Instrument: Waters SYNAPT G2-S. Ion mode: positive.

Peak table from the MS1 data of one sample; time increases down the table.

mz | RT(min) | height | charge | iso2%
110.072 | 11.81 | 9.4e2 | - | -
178.134 | 11.81 | 4.5e2 | - | -
352.101 | 11.81 | 4.0e2 | - | -
260.898 | 11.81 | 3.9e2 | - | -
232.170 | 11.81 | 3.8e2 | - | -
151.087 | 11.81 | 3.7e2 | - | -
174.103 | 11.81 | 3.6e2 | - | -
337.232 | 11.81 | 3.3e2 | - | -
164.110 | 11.81 | 3.0e2 | - | -
173.109 | 11.81 | 2.5e2 | - | -
536.166 | 11.81 | 2.3e2 | - | -
185.115 | 11.86 | 7.4e2 | - | -
108.081 | 11.86 | 5.7e2 | - | -
718.840 | 11.86 | 5.4e2 | - | -
227.126 | 11.86 | 5.3e2 | - | -
802.799 | 11.86 | 5.1e2 | - | -
151.124 | 11.86 | 4.1e2 | - | -
286.951 | 11.86 | 4.0e2 | - | -
259.095 | 11.86 | 3.9e2 | - | -
445.167 | 11.86 | 3.8e2 | - | -
386.843 | 11.86 | 3.5e2 | - | -
789.632 | 11.86 | 3.1e2 | - | -
241.178 | 11.86 | 2.9e2 | - | -
259.917 | 11.86 | 2.8e2 | - | -
343.174 | 11.86 | 2.7e2 | - | -
485.303 | 11.94 | 1.0e3 | - | -
598.836 | 11.94 | 8.7e2 | - | -
360.364 | 11.94 | 4.9e2 | - | -
425.134 | 11.94 | 4.7e2 | - | -
280.096 | 11.94 | 4.1e2 | - | -
177.112 | 11.94 | 3.7e2 | - | -
127.088 | 11.94 | 3.5e2 | - | -
190.133 | 11.94 | 3.4e2 | - | -
249.047 | 11.94 | 3.2e2 | - | -
338.342 | 11.94 | 3.1e2 | - | -
327.251 | 11.94 | 2.8e2 | - | -
815.704 | 11.94 | 2.3e2 | - | -
152.108 | 11.94 | 2.0e2 | - | -
171.100 | 12.00 | 1.4e3 | - | -
373.121 | 12.00 | 1.1e3 | 1 | -
487.210 | 12.00 | 6.6e2 | - | -
187.094 | 12.00 | 6.6e2 | - | -
389.094 | 12.00 | 4.6e2 | - | -
287.147 | 12.00 | 4.4e2 | - | -
258.139 | 12.00 | 4.4e2 | - | -
350.268 | 12.00 | 3.3e2 | - | -
192.174 | 12.00 | 2.6e2 | - | -
167.093 | 12.00 | 2.6e2 | - | -
126.085 | 12.00 | 2.5e2 | - | -
441.107 | 12.00 | 2.4e2 | - | -
274.097 | 12.00 | 2.4e2 | - | -
311.127 | 12.00 | 2.3e2 | - | -
236.998 | 12.00 | 2.2e2 | - | -
357.147 | 12.06 | 2.3e3 | 1 | -
230.248 | 12.06 | 1.5e3 | - | -
245.100 | 12.06 | 1.3e3 | - | -
469.324 | 12.06 | 9.0e2 | - | -
669.464 | 12.06 | 7.8e2 | - | -
139.123 | 12.06 | 6.0e2 | - | -
289.151 | 12.06 | 5.7e2 | - | -
413.172 | 12.06 | 4.1e2 | - | -
150.092 | 12.06 | 3.8e2 | - | -
551.631 | 12.06 | 3.0e2 | - | -
333.335 | 12.06 | 2.9e2 | - | -
165.139 | 12.06 | 2.9e2 | - | -
691.507 | 12.06 | 2.7e2 | - | -
396.871 | 12.06 | 2.7e2 | - | -
136.076 | 12.06 | 2.2e2 | - | -
666.986 | 12.14 | 6.8e2 | - | -
397.200 | 12.14 | 5.4e2 | - | -
325.141 | 12.14 | 2.5e2 | - | -
802.789 | 12.19 | 4.4e2 | - | -
327.228 | 12.19 | 3.4e2 | - | -
299.111 | 12.19 | 3.1e2 | - | -
388.394 | 12.19 | 2.4e2 | - | -
631.112 | 12.27 | 4.6e3 | 1 | 44
638.215 | 12.27 | 1.4e3 | - | -
377.121 | 12.27 | 6.3e2 | - | -
130.066 | 12.27 | 5.8e2 | - | -
195.124 | 12.27 | 5.6e2 | - | -
153.114 | 12.27 | 4.5e2 | - | -
359.203 | 12.27 | 3.9e2 | - | -
371.126 | 12.27 | 3.7e2 | - | -
666.815 | 12.27 | 3.6e2 | - | -
217.133 | 12.27 | 3.4e2 | - | -
444.241 | 12.27 | 2.8e2 | - | -
789.594 | 12.27 | 2.8e2 | - | -
206.128 | 12.27 | 2.2e2 | - | -
241.104 | 12.27 | 1.9e2 | - | -
187.126 | 12.33 | 1.2e3 | - | -
326.380 | 12.33 | 6.8e2 | - | -
384.844 | 12.33 | 5.7e2 | - | -
355.151 | 12.33 | 5.4e2 | - | -
285.131 | 12.33 | 5.2e2 | - | -
245.138 | 12.33 | 4.0e2 | - | -
656.795 | 12.33 | 3.9e2 | - | -
339.156 | 12.33 | 3.6e2 | - | -
262.114 | 12.33 | 3.2e2 | - | -
846.701 | 12.33 | 3.1e2 | - | -
587.245 | 12.33 | 2.0e2 | - | -
530.846 | 12.41 | 5.1e2 | - | -
178.159 | 12.41 | 5.0e2 | - | -
719.529 | 12.41 | 4.2e2 | - | -
317.138 | 12.41 | 3.4e2 | - | -
313.212 | 12.41 | 2.9e2 | - | -
194.130 | 12.41 | 2.8e2 | - | -
430.245 | 12.41 | 2.8e2 | - | -
177.140 | 12.41 | 2.2e2 | - | -
761.566 | 12.47 | 7.7e2 | 1 | -
175.133 | 12.47 | 6.0e2 | - | -
216.836 | 12.47 | 4.7e2 | - | -
307.188 | 12.47 | 4.4e2 | - | -
762.568 | 12.47 | 4.3e2 | - | -
719.544 | 12.47 | 4.0e2 | - | -
696.002 | 12.47 | 3.8e2 | - | -
413.323 | 12.47 | 3.5e2 | - | -
249.146 | 12.47 | 3.3e2 | - | -
174.103 | 12.47 | 2.9e2 | - | -
164.106 | 12.47 | 2.8e2 | - | -
792.772 | 12.47 | 2.4e2 | - | -
672.766 | 12.47 | 2.0e2 | - | -
745.593 | 12.53 | 4.3e2 | - | -
373.219 | 12.53 | 3.6e2 | - | -
199.095 | 12.53 | 3.4e2 | - | -
377.208 | 12.53 | 3.1e2 | - | -
375.252 | 12.53 | 2.9e2 | - | -
235.131 | 12.53 | 2.9e2 | - | -
104.070 | 12.53 | 2.7e2 | - | -
437.206 | 12.53 | 2.4e2 | - | -
149.024 | 12.53 | 2.0e2 | - | -
179.064 | 12.61 | 1.2e3 | - | -
258.281 | 12.61 | 6.4e2 | - | -
402.358 | 12.61 | 4.7e2 | - | -
138.092 | 12.61 | 4.6e2 | - | -
259.152 | 12.61 | 4.4e2 | - | -
327.382 | 12.61 | 3.5e2 | - | -
166.134 | 12.61 | 3.4e2 | - | -
204.149 | 12.61 | 3.1e2 | - | -
190.110 | 12.61 | 2.9e2 | - | -
345.184 | 12.61 | 2.7e2 | - | -
515.259 | 12.61 | 2.4e2 | - | -
206.190 | 12.61 | 2.3e2 | - | -
604.780 | 12.61 | 2.1e2 | - | -
684.202 | 12.66 | 4.9e3 | - | -
685.202 | 12.66 | 3.7e3 | 1 | -
705.130 | 12.66 | 3.5e3 | 1 | 64
174.128 | 12.66 | 1.2e3 | - | -
138.103 | 12.66 | 1.1e3 | - | -
213.146 | 12.66 | 9.8e2 | - | -
109.077 | 12.66 | 8.9e2 | - | -
333.151 | 12.66 | 5.9e2 | - | -
136.087 | 12.66 | 5.5e2 | - | -
457.273 | 12.66 | 5.3e2 | - | -
329.230 | 12.66 | 5.0e2 | - | -
520.821 | 12.66 | 4.9e2 | - | -
719.516 | 12.66 | 4.1e2 | - | -
273.131 | 12.66 | 3.5e2 | - | -
735.829 | 12.66 | 2.2e2 | - | -
271.152 | 12.74 | 1.1e3 | - | -
137.108 | 12.74 | 1.0e3 | - | -
174.083 | 12.74 | 7.2e2 | - | -
135.092 | 12.74 | 4.4e2 | - | -
289.068 | 12.74 | 3.9e2 | - | -
272.193 | 12.74 | 3.7e2 | - | -
167.118 | 12.74 | 3.6e2 | - | -
165.138 | 12.74 | 3.6e2 | - | -
179.118 | 12.74 | 3.5e2 | - | -
155.155 | 12.74 | 3.2e2 | - | -
133.077 | 12.74 | 2.9e2 | - | -
271.188 | 12.80 | 1.1e3 | - | -
227.127 | 12.80 | 5.5e2 | - | -
166.109 | 12.80 | 4.4e2 | - | -
663.461 | 12.80 | 4.2e2 | - | -
337.235 | 12.80 | 4.1e2 | - | -
284.331 | 12.80 | 3.8e2 | - | -
665.298 | 12.80 | 3.2e2 | - | -
630.785 | 12.80 | 3.1e2 | - | -
621.271 | 12.80 | 3.0e2 | - | -
291.156 | 12.80 | 3.0e2 | - | -
454.829 | 12.80 | 3.0e2 | - | -
818.663 | 12.80 | 2.9e2 | - | -
685.432 | 12.88 | 5.2e3 | 1 | -
125.108 | 12.88 | 1.6e3 | - | -
301.162 | 12.88 | 1.1e3 | - | -
114.092 | 12.88 | 3.6e2 | - | -
181.109 | 12.88 | 3.2e2 | - | -
299.185 | 12.88 | 2.5e2 | - | -
383.314 | 12.88 | 2.5e2 | - | -
574.831 | 12.88 | 2.4e2 | - | -
375.214 | 12.94 | 1.6e3 | - | -
193.133 | 12.94 | 5.5e2 | - | -
168.114 | 12.94 | 3.5e2 | - | -
175.085 | 12.94 | 3.2e2 | - | -
153.114 | 12.94 | 3.2e2 | - | -
240.004 | 12.94 | 3.0e2 | - | -
333.334 | 12.94 | 2.7e2 | - | -
124.076 | 12.94 | 2.6e2 | - | -
400.218 | 12.94 | 2.5e2 | - | -
256.264 | 12.94 | 2.0e2 | - | -
149.108 | 12.99 | 5.2e2 | - | -
147.092 | 12.99 | 3.9e2 | - | -
156.080 | 12.99 | 3.4e2 | - | -
327.248 | 12.99 | 2.7e2 | - | -
361.239 | 12.99 | 2.4e2 | - | -
287.101 | 12.99 | 2.3e2 | - | -
413.267 | 13.07 | 1.8e3 | - | -
361.147 | 13.07 | 1.5e3 | - | -
107.967 | 13.07 | 7.5e2 | - | -
144.082 | 13.07 | 5.3e2 | - | -
177.114 | 13.07 | 5.2e2 | - | -
457.349 | 13.07 | 5.0e2 | - | -
343.172 | 13.07 | 5.0e2 | - | -
354.895 | 13.07 | 4.6e2 | - | -
262.180 | 13.07 | 4.0e2 | - | -
258.139 | 13.07 | 2.3e2 | - | -
259.915 | 13.13 | 8.4e2 | - | -
447.903 | 13.13 | 6.2e2 | - | -
191.128 | 13.13 | 4.8e2 | - | -
845.694 | 13.13 | 4.6e2 | - | -
114.894 | 13.13 | 4.0e2 | - | -
277.104 | 13.13 | 3.8e2 | - | -
192.138 | 13.13 | 3.3e2 | - | -
395.241 | 13.13 | 3.2e2 | - | -
483.177 | 13.21 | 3.6e3 | - | -
128.144 | 13.21 | 3.5e3 | - | -
122.925 | 13.21 | 3.0e3 | - | -
102.128 | 13.21 | 2.7e3 | - | -
232.897 | 13.21 | 1.9e3 | - | -
598.833 | 13.21 | 1.7e3 | - | -
436.858 | 13.21 | 1.6e3 | - | -
420.883 | 13.21 | 1.4e3 | - | -
368.871 | 13.21 | 1.3e3 | - | -
248.870 | 13.21 | 1.1e3 | - | -
274.873 | 13.21 | 1.1e3 | - | -
682.795 | 13.21 | 1.0e3 | - | -
504.845 | 13.21 | 9.9e2 | - | -
290.074 | 13.21 | 8.8e2 | - | -
112.896 | 13.21 | 8.6e2 | - | -
234.894 | 13.21 | 8.5e2 | - | -
499.152 | 13.21 | 7.7e2 | - | -
614.809 | 13.21 | 7.7e2 | - | -
123.941 | 13.21 | 7.6e2 | - | -
438.853 | 13.21 | 7.4e2 | - | -
572.833 | 13.21 | 7.3e2 | - | -
139.915 | 13.21 | 6.5e2 | - | -
588.807 | 13.21 | 6.3e2 | - | -
264.844 | 13.21 | 6.2e2 | - | -
124.924 | 13.21 | 6.2e2 | - | -
370.869 | 13.21 | 6.1e2 | - | -
740.758 | 13.21 | 5.4e2 | - | -
599.853 | 13.21 | 5.2e2 | - | -
250.869 | 13.21 | 4.8e2 | - | -
479.848 | 13.21 | 4.2e2 | - | -
275.890 | 13.21 | 4.1e2 | - | -
698.773 | 13.21 | 3.8e2 | - | -
292.072 | 13.21 | 3.3e2 | - | -
359.206 | 13.21 | 2.5e2 | - | -
446.887 | 13.27 | 5.2e3 | - | -
258.899 | 13.27 | 5.1e3 | - | -
103.956 | 13.27 | 4.3e3 | - | -
394.873 | 13.27 | 3.3e3 | - | -
462.861 | 13.27 | 3.1e3 | - | -
582.861 | 13.27 | 3.0e3 | - | -
106.951 | 13.27 | 2.9e3 | - | -
144.983 | 13.27 | 2.8e3 | - | -
718.836 | 13.27 | 2.7e3 | - | -
786.821 | 13.27 | 2.7e3 | - | -
194.118 | 13.27 | 2.7e3 | - | -
650.847 | 13.27 | 2.5e3 | - | -
634.875 | 13.27 | 2.5e3 | - | -
498.900 | 13.27 | 2.4e3 | - | -
514.874 | 13.27 | 2.3e3 | - | -
174.938 | 13.27 | 2.3e3 | - | -
734.808 | 13.27 | 2.2e3 | - | -
566.886 | 13.27 | 2.1e3 | - | -
105.954 | 13.27 | 2.0e3 | - | -
310.912 | 13.27 | 1.9e3 | - | -
702.862 | 13.27 | 1.9e3 | - | -
666.822 | 13.27 | 1.7e3 | - | -
216.923 | 13.27 | 1.6e3 | - | -
838.833 | 13.27 | 1.6e3 | - | -
750.783 | 13.27 | 1.3e3 | - | -
326.886 | 13.27 | 1.2e3 | - | -
146.981 | 13.27 | 1.1e3 | - | -
478.835 | 13.27 | 1.1e3 | - | -
692.831 | 13.27 | 1.1e3 | - | -
294.938 | 13.27 | 9.6e2 | - | -
724.780 | 13.27 | 9.5e2 | - | -
410.847 | 13.27 | 8.8e2 | - | -
656.794 | 13.27 | 8.7e2 | - | -
190.912 | 13.27 | 8.7e2 | - | -
751.797 | 13.27 | 7.0e2 | - | -
546.822 | 13.27 | 6.6e2 | - | -
808.741 | 13.27 | 6.3e2 | - | -
556.859 | 13.27 | 6.0e2 | - | -
488.870 | 13.27 | 5.0e2 | - | -
286.951 | 13.27 | 4.8e2 | - | -
108.950 | 13.27 | 4.1e2 | - | -
834.746 | 13.27 | 3.4e2 | - | -
165.114 | 13.35 | 4.7e3 | - | -
125.083 | 13.35 | 4.2e3 | - | -
213.111 | 13.35 | 2.5e3 | - | -
148.087 | 13.35 | 2.5e3 | - | -
100.113 | 13.35 | 2.3e3 | - | -
371.163 | 13.35 | 1.6e3 | - | -
143.960 | 13.41 | 3.4e3 | - | -
184.885 | 13.47 | 3.2e3 | - | -
108.962 | 13.47 | 2.4e3 | - | -
156.890 | 13.47 | 2.2e3 | - | -
122.964 | 13.47 | 2.0e3 | - | -
197.916 | 13.47 | 1.5e3 | - | -
133.064 | 13.47 | 1.2e3 | - | -
154.967 | 13.47 | 6.8e2 | - | -
113.941 | 13.47 | 6.6e2 | - | -
131.930 | 13.55 | 5.1e3 | - | -
241.884 | 13.55 | 1.6e3 | - | -
213.889 | 13.55 | 1.4e3 | - | -
177.957 | 13.55 | 3.9e2 | - | -
185.885 | 13.55 | 3.7e2 | - | -
244.918 | 13.55 | 2.9e2 | - | -
129.015 | 13.55 | 2.7e2 | - | -
116.975 | 13.60 | 1.1e3 | - | -
244.897 | 13.60 | 3.6e2 | - | -
347.817 | 13.60 | 3.5e2 | - | -
202.895 | 13.60 | 2.7e2 | - | -
141.959 | 13.68 | 4.4e3 | - | -
192.922 | 13.68 | 1.0e3 | - | -
160.965 | 13.68 | 7.5e2 | - | -
138.960 | 13.68 | 4.5e2 | - | -
127.979 | 13.68 | 3.3e2 | - | -
131.951 | 13.74 | 1.7e3 | - | -
111.969 | 13.74 | 1.3e3 | - | -
145.931 | 13.74 | 4.8e2 | - | -
220.113 | 13.74 | 2.7e2 | - | -
216.933 | 13.74 | 2.6e2 | - | -
186.957 | 13.74 | 2.1e2 | - | -
210.939 | 13.82 | 8.2e2 | - | -
219.897 | 13.82 | 8.1e2 | - | -
258.886 | 13.82 | 7.6e2 | - | -
196.410 | 13.82 | 6.0e2 | - | -
218.867 | 13.82 | 6.0e2 | - | -
240.392 | 13.82 | 4.9e2 | - | -
206.948 | 13.82 | 4.6e2 | - | -
412.762 | 13.82 | 4.5e2 | - | -
189.945 | 13.82 | 4.3e2 | - | -
310.940 | 13.82 | 3.9e2 | - | -
182.934 | 13.82 | 3.8e2 | - | -
193.132 | 13.82 | 3.5e2 | - | -
183.958 | 13.82 | 3.4e2 | - | -
124.977 | 13.82 | 3.2e2 | - | -
325.870 | 13.82 | 3.0e2 | - | -
114.935 | 13.82 | 2.9e2 | - | -
162.938 | 13.82 | 2.5e2 | - | -
331.844 | 13.82 | 2.3e2 | - | -
277.891 | 13.82 | 2.2e2 | - | -
249.397 | 13.82 | 1.7e2 | - | -
262.858 | 13.87 | 1.9e3 | - | -
275.888 | 13.87 | 1.3e3 | - | -
135.993 | 13.87 | 8.5e2 | - | -
101.941 | 13.87 | 7.9e2 | - | -
367.827 | 13.87 | 7.3e2 | - | -
295.835 | 13.87 | 6.1e2 | - | -
348.887 | 13.87 | 5.1e2 | - | -
137.965 | 13.87 | 4.7e2 | - | -
217.859 | 13.87 | 4.7e2 | - | -
210.408 | 13.87 | 4.4e2 | - | -
155.958 | 13.87 | 4.2e2 | - | -
136.463 | 13.87 | 4.0e2 | - | -
112.979 | 13.87 | 3.7e2 | - | -
151.945 | 13.87 | 3.6e2 | - | -
361.822 | 13.87 | 3.3e2 | - | -
291.860 | 13.87 | 3.2e2 | - | -
373.813 | 13.87 | 3.1e2 | - | -
190.954 | 13.87 | 3.0e2 | - | -
176.936 | 13.87 | 2.8e2 | - | -
171.420 | 13.87 | 2.6e2 | - | -
409.760 | 13.87 | 2.6e2 | - | -
218.914 | 13.87 | 2.2e2 | - | -
231.889 | 13.87 | 2.0e2 | - | -
142.967 | 13.93 | 2.4e3 | - | -
307.860 | 13.93 | 1.9e3 | - | -
234.863 | 13.93 | 1.2e3 | - | -
197.909 | 13.93 | 7.6e2 | - | -
276.884 | 13.93 | 7.2e2 | - | -
303.883 | 13.93 | 6.7e2 | - | -
392.814 | 13.93 | 6.2e2 | - | -
185.928 | 13.93 | 5.3e2 | - | -
217.861 | 13.93 | 4.7e2 | - | -
110.962 | 13.93 | 3.7e2 | - | -
205.914 | 13.93 | 2.6e2 | - | -
174.128 | 13.93 | 1.9e2 | - | -
411.756 | 14.01 | 9.6e2 | - | -
222.958 | 14.01 | 8.0e2 | - | -
219.929 | 14.01 | 7.3e2 | - | -
172.862 | 14.01 | 6.0e2 | - | -
322.890 | 14.01 | 5.3e2 | - | -
251.898 | 14.01 | 3.9e2 | - | -
157.962 | 14.01 | 3.2e2 | - | -
408.855 | 14.01 | 3.2e2 | - | -
368.833 | 14.01 | 3.0e2 | - | -
